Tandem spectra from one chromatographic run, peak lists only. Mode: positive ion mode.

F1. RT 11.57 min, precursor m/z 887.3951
Mass	height
268.0260	33
438.4951	64
441.2964	100
469.3281	67
494.5616	65
523.5996	44
546.3393	33
572.2982	38
659.3591	48
660.4021	33
884.6403	41
885.3446	40
885.4980	53
885.5502	38

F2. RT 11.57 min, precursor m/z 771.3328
Mass	height
158.9642	83
226.9499	74
305.1476	32
362.9239	31
430.9100	69
457.2968	28
494.5696	57
497.3106	47
498.8993	100
517.2789	28
566.8885	55
634.8627	32
637.5015	27
769.6926	43

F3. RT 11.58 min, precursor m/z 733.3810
Mass	height
202.1611	44
226.9482	72
311.1835	34
320.9895	34
362.9245	58
430.9089	84
474.7486	34
481.4837	37
495.5677	43
698.4813	50
699.4760	34
729.4761	39
730.4630	45
731.5154	100

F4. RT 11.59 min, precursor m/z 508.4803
Mass	height
132.9876	46
155.0675	47
170.0935	49
201.0825	50
243.1271	58
254.2825	50
284.3275	50
289.1930	55
437.2433	63
441.3055	100
471.1143	60
505.5411	49
506.2299	64
506.5551	52

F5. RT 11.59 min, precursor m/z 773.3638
Mass	height
91.0595	16
158.9664	21
226.9516	45
313.2726	15
430.9165	49
494.5580	41
495.3089	21
497.3089	66
498.3050	20
498.9030	33
517.2784	64
519.2863	16
566.8885	50
771.4879	100

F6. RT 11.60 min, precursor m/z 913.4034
Mass	height
226.9518	9
494.5644	100
495.5667	41
522.5911	9
657.3514	9
659.3620	14
660.3577	6
751.5339	6
773.5156	16
774.5263	7
845.5734	7
866.5622	10
867.5544	7
909.6624	7

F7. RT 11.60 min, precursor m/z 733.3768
Mass	height
129.9859	53
158.9654	94
226.9485	72
227.1978	49
430.9055	72
434.3025	48
494.5672	87
495.5661	66
689.7943	54
691.5042	49
709.4515	56
729.5623	100
731.4473	50
731.5068	88

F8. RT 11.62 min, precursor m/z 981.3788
Mass	height
207.1337	6
213.1448	6
226.9498	6
255.1760	6
441.3243	6
494.5514	8
658.3542	6
773.5140	6
774.5125	8
775.5254	10
913.5873	100
914.5866	62
915.5827	16
947.5458	6

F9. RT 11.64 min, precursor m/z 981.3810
Mass	height
158.9683	5
266.9997	5
318.3129	5
405.1317	8
430.9015	6
441.3052	5
523.6010	6
659.3532	6
773.5098	5
849.5338	9
913.5789	100
914.5834	67
915.5833	23
935.5856	5

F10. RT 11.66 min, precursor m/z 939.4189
Mass	height
226.9489	26
311.2921	15
362.9228	15
494.5593	68
495.5643	21
522.5936	100
523.6019	34
566.8834	12
634.8667	15
657.3342	13
799.5297	25
800.5256	23
936.5933	12
937.6372	13

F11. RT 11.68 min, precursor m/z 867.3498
Mass	height
56.0299	10
226.9498	13
362.9280	12
431.9155	9
464.2586	13
494.5642	24
517.2770	12
523.3226	18
556.8912	9
799.5305	100
800.5355	41
801.5929	13
863.6765	11
864.5297	11

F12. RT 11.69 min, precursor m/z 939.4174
Mass	height
217.1002	25
494.5663	98
495.5671	48
522.5956	88
523.5920	26
566.8693	21
657.3481	20
658.3564	21
685.3784	21
799.5331	77
800.5387	100
801.5338	26
899.5484	20
936.5388	29

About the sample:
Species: Cyanobacteria
Acquired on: maXis
Preparation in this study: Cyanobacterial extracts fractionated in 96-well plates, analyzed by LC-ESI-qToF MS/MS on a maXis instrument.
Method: LC-ESI-qToF MS/MS, maXis
Study: Cyanobacteria
